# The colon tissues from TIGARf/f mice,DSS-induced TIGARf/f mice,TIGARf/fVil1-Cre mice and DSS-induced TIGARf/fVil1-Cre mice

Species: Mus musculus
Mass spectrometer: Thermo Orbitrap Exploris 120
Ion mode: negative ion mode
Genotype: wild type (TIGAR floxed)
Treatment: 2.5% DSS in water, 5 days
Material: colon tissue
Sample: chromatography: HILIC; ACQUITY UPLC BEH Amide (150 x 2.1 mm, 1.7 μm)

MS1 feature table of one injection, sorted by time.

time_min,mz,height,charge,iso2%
2.05,121.9719,8.3e5,-,-
2.05,213.1496,3.2e5,1,-
2.06,210.9310,1.5e5,-,-
2.06,119.9702,2.0e5,-,-
2.06,398.9815,1.6e5,-,-
2.07,119.9471,4.7e5,-,-
2.07,649.3652,2.4e5,1,-
2.07,200.0466,1.3e5,-,-
2.09,215.1652,2.3e5,-,-
2.09,159.0644,2.1e5,-,-
2.10,175.0183,2.3e5,-,-
2.10,389.2691,1.4e5,-,-
2.11,101.0244,6.6e5,-,-
2.11,263.9684,3.7e5,-,-
2.11,262.9707,2.3e5,-,-
2.11,298.0238,2.0e5,-,-
2.11,561.3128,1.6e5,-,-
2.12,189.0669,9.2e5,1,-
2.12,75.0088,5.4e5,-,-
2.12,111.0088,5.1e5,-,-
2.12,183.0066,5.0e5,-,-
2.12,117.0192,1.8e5,-,-
2.12,185.0036,1.7e5,-,-
2.12,99.0088,6.9e5,-,-
2.12,85.0295,3.8e5,-,-
2.13,149.0608,5.4e5,1,-
2.13,455.3163,1.8e5,-,-
2.13,231.0640,1.6e5,-,-
2.13,155.0615,1.6e5,-,-
2.14,161.0356,2.6e5,-,-
2.14,219.8753,2.0e5,-,-
2.14,199.9018,1.4e5,-,-
2.14,111.0200,7.7e5,-,-
2.14,201.9430,6.6e5,-,-
2.14,112.9856,4.7e5,-,-
2.15,144.0455,8.4e5,1,-
2.16,279.0293,7.4e5,1,-
2.16,693.3911,1.7e5,-,-
2.17,201.9791,3.1e5,-,-
2.17,283.9144,2.5e5,-,-
2.17,165.8374,2.4e5,-,-
2.17,199.9876,2.3e5,-,-
2.17,289.9313,1.9e5,-,-
2.17,262.9414,9.8e5,-,-
2.17,221.0819,4.7e5,-,-
2.17,89.9655,3.5e5,-,-
2.17,277.9653,2.8e5,-,-
2.17,81.9531,1.8e5,-,-
2.17,280.9400,1.7e5,-,-
2.18,111.0564,1.5e5,-,-
2.18,125.8925,1.3e5,-,-
2.19,301.8871,2.5e5,-,-
2.19,247.8922,9.5e5,-,-
2.19,171.8853,6.1e5,-,-
2.19,309.9616,4.0e5,-,-
2.19,120.9731,3.3e5,-,-
2.19,190.8592,3.2e5,-,-
2.19,192.8563,2.6e5,-,-
2.19,249.8919,2.6e5,-,-
2.19,308.9640,2.4e5,-,-
2.19,605.3390,1.7e5,-,-
2.19,152.9114,1.4e5,-,-
2.20,120.9755,6.7e5,-,-
2.20,253.9853,5.5e5,-,-
2.20,112.9856,4.8e5,-,-
2.20,197.9064,3.7e5,-,-
2.20,266.9155,3.3e5,-,-
2.20,203.0872,2.8e5,-,-
2.20,112.0171,2.5e5,-,-
2.20,270.9644,1.9e5,-,-
2.20,177.9348,1.7e5,-,-
2.20,292.9758,1.6e5,-,-
2.20,289.9565,1.6e5,-,-
2.20,261.0033,1.3e5,-,-
2.20,283.9827,1.3e5,-,-
2.20,432.8960,1.9e5,-,-
2.21,226.9609,3.2e5,-,-
2.21,351.0118,1.9e5,-,-
2.21,193.0230,9.7e5,1,-
2.21,287.9796,4.2e5,-,-
2.21,227.9585,2.4e5,-,-
2.21,173.8823,2.0e5,-,-
2.21,288.9772,1.7e5,-,-
2.21,253.0317,1.7e5,-,-
2.21,228.9562,1.3e5,-,-
2.22,195.9976,7.7e5,-,-
2.22,286.9819,4.1e5,-,-
2.22,112.0172,2.6e5,-,-
2.22,168.9787,2.1e5,-,-
2.22,157.0870,1.7e5,-,-
2.22,119.9801,8.3e5,-,-
2.22,119.9827,3.6e5,-,-
2.22,163.8403,2.2e5,-,-
2.23,246.8950,3.2e5,-,-
2.23,119.9716,2.6e5,-,-
2.25,119.9820,2.2e5,-,-
2.26,353.2327,2.3e5,-,-
2.27,737.4176,1.4e5,-,-
2.27,332.0590,1.4e5,-,-
2.27,304.0940,7.8e5,1,-
2.27,149.0608,6.9e5,1,-
2.27,356.1028,4.1e5,1,-
2.27,231.0640,2.8e5,-,-
2.29,119.9471,4.3e5,-,-
2.29,649.3651,2.0e5,1,-
2.29,129.0558,5.5e5,-,-
2.29,247.0725,1.5e5,-,-
2.30,389.2692,1.7e5,-,-
2.30,174.9685,2.9e5,-,-
2.31,747.5180,1.9e5,-,-
2.32,238.9481,2.0e5,-,-
2.34,157.9707,4.9e5,-,-
2.34,119.9470,4.5e5,-,-
2.35,100.0040,6.4e5,-,-
2.35,184.9815,2.9e5,-,-
2.36,221.0819,3.3e5,-,-
2.36,593.1300,8.4e5,1,11
2.36,298.0238,2.8e5,-,-
2.36,264.1581,1.7e5,-,-
2.37,693.3912,1.5e5,-,-
2.37,73.9965,1.3e5,-,-
2.38,100.0040,6.8e5,-,-
2.38,912.5760,1.6e5,1,-
2.38,277.0596,1.3e5,-,-
2.38,324.1792,1.3e5,-,-
2.38,315.1966,8.3e5,1,-
2.38,201.8478,2.9e5,-,-
2.38,233.1183,1.5e5,-,-
2.39,433.2206,7.7e5,-,-
2.39,436.1950,3.0e5,1,-
2.39,414.2127,2.7e5,1,-
2.39,515.2241,1.5e5,-,-
2.39,271.2068,1.3e5,-,-
2.40,222.8742,1.9e5,-,-
2.41,434.2240,2.0e5,-,-
2.41,236.9775,2.3e5,-,-
2.42,195.9335,1.7e5,-,-
2.42,224.8712,1.8e5,-,-
2.44,204.0000,1.5e5,-,-
2.44,191.9839,3.8e5,-,-
2.45,455.3163,2.7e5,1,-
2.45,457.3326,2.0e5,1,-
2.46,237.9503,3.0e5,-,-
2.46,97.0408,1.3e5,-,-
2.47,167.9795,1.6e5,-,-
2.48,278.9905,9.8e5,1,-
2.49,251.9715,1.7e5,-,-
2.49,411.0145,1.5e5,-,-
2.49,916.6061,1.4e5,-,-
2.49,290.0259,1.3e5,-,-
2.49,195.8552,9.2e5,-,-
2.49,199.8499,6.7e5,1,-
2.49,268.0439,3.3e5,-,-
2.49,124.0073,2.9e5,-,-
2.49,309.9537,1.5e5,-,-
2.50,265.0691,3.1e5,-,-
2.50,215.9948,7.5e5,-,-
2.50,291.9807,3.9e5,-,-
2.51,297.9979,3.4e5,-,-
2.51,276.0159,1.9e5,-,-
2.51,212.0235,1.5e5,-,-
2.52,287.0513,4.8e5,1,-
2.52,281.0344,2.9e5,-,-
2.52,369.0539,1.6e5,-,-
2.52,124.0074,3.2e5,-,-
2.52,271.9404,3.1e5,-,-
2.52,136.8917,2.9e5,-,-
2.52,303.0253,1.7e5,-,-
2.52,195.0117,1.7e5,-,-
2.52,363.0368,1.5e5,-,-
2.53,153.9816,1.1e6,-,-
2.53,80.9652,6.1e5,-,-
2.53,888.5759,5.7e5,1,-
2.53,387.0255,3.8e5,-,-
2.53,891.5952,2.8e5,-,-
2.53,276.9362,2.2e5,-,-
2.53,398.9815,2.2e5,-,-
2.53,480.9841,2.2e5,-,-
2.53,545.0151,1.5e5,-,-
2.53,972.5927,1.2e5,-,-
2.53,174.8288,4.9e5,-,-
2.53,463.0120,3.3e5,-,-
2.53,283.0286,2.3e5,-,-
2.53,469.0291,1.7e5,-,-
2.53,318.9740,1.4e5,-,-
2.53,140.9864,1.3e5,-,-
2.54,134.8947,7.7e5,-,-
2.54,79.9574,3.5e5,-,-
2.54,241.9733,1.8e5,-,-
2.54,278.9332,1.4e5,-,-
2.54,305.0231,7.0e5,1,-
2.54,892.6061,5.5e5,1,-
2.54,381.0087,5.4e5,1,-
2.54,890.5903,5.1e5,-,-
2.54,852.6130,3.3e5,1,-
2.54,317.9765,2.9e5,-,-
2.54,316.9789,2.7e5,-,-
2.54,229.9299,1.8e5,-,-
2.54,481.9832,1.5e5,-,-
2.55,393.9623,2.6e5,-,-
2.55,948.5928,3.7e5,1,-
2.55,850.5970,2.3e5,-,-
2.55,950.6091,2.0e5,-,-
2.56,167.8775,2.6e5,-,-
2.56,169.8777,2.2e5,-,-
2.56,399.9794,1.4e5,-,-
2.57,867.5943,8.2e5,-,-
2.57,947.5822,2.4e5,-,-
2.57,409.1097,1.3e5,-,-
2.57,319.0535,1.3e5,-,-
2.58,946.5789,4.1e5,-,-
2.59,870.5677,1.4e5,-,-
2.60,445.1138,2.4e5,1,-
2.60,851.5963,2.5e5,-,-
2.61,150.0231,7.6e5,-,-
2.61,172.0404,2.7e5,-,-
2.61,157.9707,1.3e5,-,-
2.61,867.5484,4.7e5,1,-
2.61,847.5604,4.3e5,1,-
2.61,79.9573,2.1e5,-,-
2.61,187.1340,2.0e5,-,-
2.62,849.5760,2.9e5,-,-
2.62,862.5602,2.0e5,-,-
2.62,869.5626,2.9e5,-,-
2.62,231.9785,2.7e5,-,-
2.62,789.5071,2.5e5,-,-
2.62,177.0341,1.5e5,-,-
2.62,174.0561,1.5e5,-,-
2.62,169.8341,1.3e5,-,-
2.62,224.9576,1.2e5,-,-
2.63,870.6152,2.1e5,-,-
2.63,871.5784,2.6e5,1,-
2.63,841.5352,1.8e5,1,-
2.63,146.0459,1.7e5,-,-
2.64,455.3162,1.4e5,-,-
2.64,78.9188,7.5e5,-,-
2.64,869.6102,6.4e5,-,-
2.65,112.9856,5.2e5,-,-
2.65,179.9644,2.6e5,-,-
2.65,840.5318,2.4e5,-,-
2.66,844.5534,6.0e5,-,-
2.66,998.5645,1.4e5,-,-
2.66,826.5975,2.5e5,-,-
2.66,239.8048,2.8e5,-,-
2.66,925.5494,1.9e5,-,-
2.66,180.8130,1.5e5,-,-
2.66,807.5186,1.5e5,-,-
2.67,178.8152,3.7e5,-,-
2.67,243.7998,3.6e5,-,-
2.67,190.0874,2.2e5,-,-
2.67,93.3982,2.2e5,-,-
2.67,224.7628,1.6e5,-,-
2.67,211.8271,1.6e5,-,-
2.67,285.7520,1.3e5,-,-
2.67,260.7305,6.1e5,-,-
2.67,258.7329,5.8e5,-,-
2.67,816.5310,4.7e5,-,-
2.67,262.7282,4.1e5,-,-
2.67,213.8258,2.5e5,-,-
2.67,256.7352,2.4e5,-,-
2.67,260.8298,2.4e5,-,-
2.67,220.7761,1.6e5,-,-
2.67,215.8247,1.5e5,-,-
2.67,266.7409,1.4e5,-,-
2.67,287.7496,1.3e5,-,-
2.67,304.6803,1.3e5,-,-
2.67,268.7395,1.3e5,-,-
2.67,236.8065,1.3e5,-,-
2.67,233.8109,1.2e5,-,-
2.68,214.7832,1.1e6,-,-
2.68,216.7806,9.5e5,1,51
2.68,922.5792,7.1e5,-,-
2.68,212.7858,5.6e5,-,-
2.68,241.8022,5.2e5,-,-
2.68,838.5600,5.2e5,1,-
2.68,219.9559,4.0e5,-,-
2.68,115.0401,3.0e5,-,-
2.68,262.8274,2.6e5,-,-
2.68,222.7648,2.1e5,-,-
2.68,165.8944,1.7e5,-,-
2.68,293.0344,1.6e5,-,-
2.68,264.7261,1.5e5,-,-
2.68,235.8085,1.4e5,-,-
2.68,264.8232,1.3e5,-,-
2.68,823.5608,8.5e5,-,-
2.68,227.9500,7.6e5,-,-
2.68,208.9359,4.1e5,-,-
2.68,176.8174,2.1e5,-,-
2.68,162.9491,2.0e5,-,-
2.68,157.9532,2.0e5,-,-
2.68,163.8965,1.8e5,-,-
2.68,164.9460,1.4e5,-,-
2.68,142.9297,1.3e5,-,-
2.69,89.0244,9.1e5,-,-
2.69,245.7977,2.0e5,-,-
2.69,923.5829,4.0e5,-,-
2.70,210.0078,6.3e5,-,-
2.70,136.0486,1.5e5,-,-
2.70,843.5490,1.0e6,-,-
2.70,86.0247,5.2e5,-,-
2.70,217.0482,3.6e5,-,-
2.70,181.9613,1.6e5,-,-
2.70,91.0553,1.3e5,-,-
2.71,225.9512,1.1e6,-,-
2.71,210.9350,1.8e5,-,-
2.71,206.9390,7.4e5,-,-
2.71,824.5698,4.3e5,-,-
2.71,263.0440,1.9e5,-,-
2.71,184.0616,1.8e5,-,-
2.71,184.9277,1.3e5,-,-
2.71,211.0361,1.3e5,-,-
2.72,71.0139,7.3e5,-,-
2.72,172.0880,1.4e5,-,-
2.72,244.9653,8.5e5,-,-
2.73,171.0564,5.7e5,-,-
2.73,765.5073,1.6e5,-,-
2.74,825.5767,4.0e5,-,-
2.74,924.5927,3.6e5,1,-
2.74,141.0670,2.0e5,-,-
2.74,445.1136,2.1e5,-,-
2.75,846.5672,2.8e5,-,-
2.75,228.1606,2.6e5,-,-
2.75,812.5444,2.3e5,-,-
2.76,238.9688,2.7e5,-,-
2.76,238.9480,2.1e5,-,-
2.77,845.5628,5.4e5,-,-
2.77,498.3546,3.3e5,-,-
2.77,773.5332,1.7e5,-,-
2.77,844.6036,6.1e5,-,-
2.77,240.9249,2.9e5,-,-
2.77,790.5123,1.7e5,-,-
2.77,926.5571,1.3e5,-,-
2.78,246.0884,1.3e5,-,-
2.78,255.1237,1.4e5,-,-
2.79,202.0624,2.6e5,-,-
2.79,470.3232,1.9e5,-,-
2.80,815.5636,4.6e5,-,-
2.80,770.5127,2.1e5,1,-
2.81,845.6096,2.5e5,-,-
2.81,797.5446,1.5e5,-,-
2.81,156.1030,1.7e5,-,-
2.82,112.9992,5.0e5,-,-
2.82,799.5606,4.7e5,-,-
2.82,72.9931,4.7e5,-,-
2.82,817.5341,4.4e5,1,-
2.82,101.0244,2.9e5,-,-
2.82,899.5830,2.8e5,1,-
2.82,814.5601,1.0e6,-,-
2.82,820.5532,4.3e5,-,-
2.83,896.5650,1.3e5,-,-
2.83,99.0087,1.3e5,-,-
2.83,746.5130,8.4e5,1,-
2.83,749.5313,2.1e5,-,-
2.83,90.7314,1.5e5,-,-
2.84,117.0192,3.1e5,-,-
2.84,98.0248,2.2e5,-,-
2.85,177.0404,6.0e5,-,-
2.85,149.0456,5.5e5,-,-
2.85,792.5305,4.1e5,-,-
2.85,818.5877,9.6e5,-,-
2.85,819.5490,7.3e5,-,-
2.85,170.0459,5.9e5,-,-
2.85,800.5657,2.3e5,1,66
2.85,821.5612,2.3e5,-,-
2.86,112.9993,9.4e5,-,-
2.86,215.0142,2.5e5,-,-
2.86,171.8344,1.3e5,-,-
2.86,246.8950,2.7e5,-,-
2.86,99.0087,1.5e5,-,-
2.87,237.9503,3.5e5,-,-
2.87,912.5775,1.5e5,1,-
2.87,175.9525,2.5e5,-,-
2.87,190.9859,2.4e5,-,-
2.87,901.5524,1.5e5,-,-
2.88,790.5614,5.5e5,-,-
2.88,789.5481,1.5e5,-,-
2.88,218.9991,1.3e5,-,-
2.89,131.0350,9.2e5,-,-
2.89,722.5128,6.1e5,-,-
2.89,217.9605,1.0e6,-,-
2.89,213.0172,6.8e5,-,-
2.89,788.5439,2.9e5,-,-
2.89,774.5418,1.4e5,-,-
2.90,268.0980,2.0e5,-,-
2.90,723.5164,2.9e5,-,-
2.90,793.5349,2.9e5,-,-
2.90,791.5643,2.3e5,-,-
2.90,848.5815,1.7e5,-,-
2.91,772.5281,3.3e5,-,-
2.91,114.0278,1.8e5,-,-
2.91,483.0906,1.6e5,-,-
2.91,216.9923,1.3e5,-,-
2.92,792.5730,1.6e5,1,-
2.92,86.0328,1.5e5,-,-
2.92,218.0493,1.4e5,-,-
2.94,748.5272,4.7e5,-,-
2.94,218.9220,4.4e5,-,-
2.94,220.9205,2.4e5,-,-
2.94,174.0596,1.6e5,-,-
2.94,239.9457,1.5e5,-,-
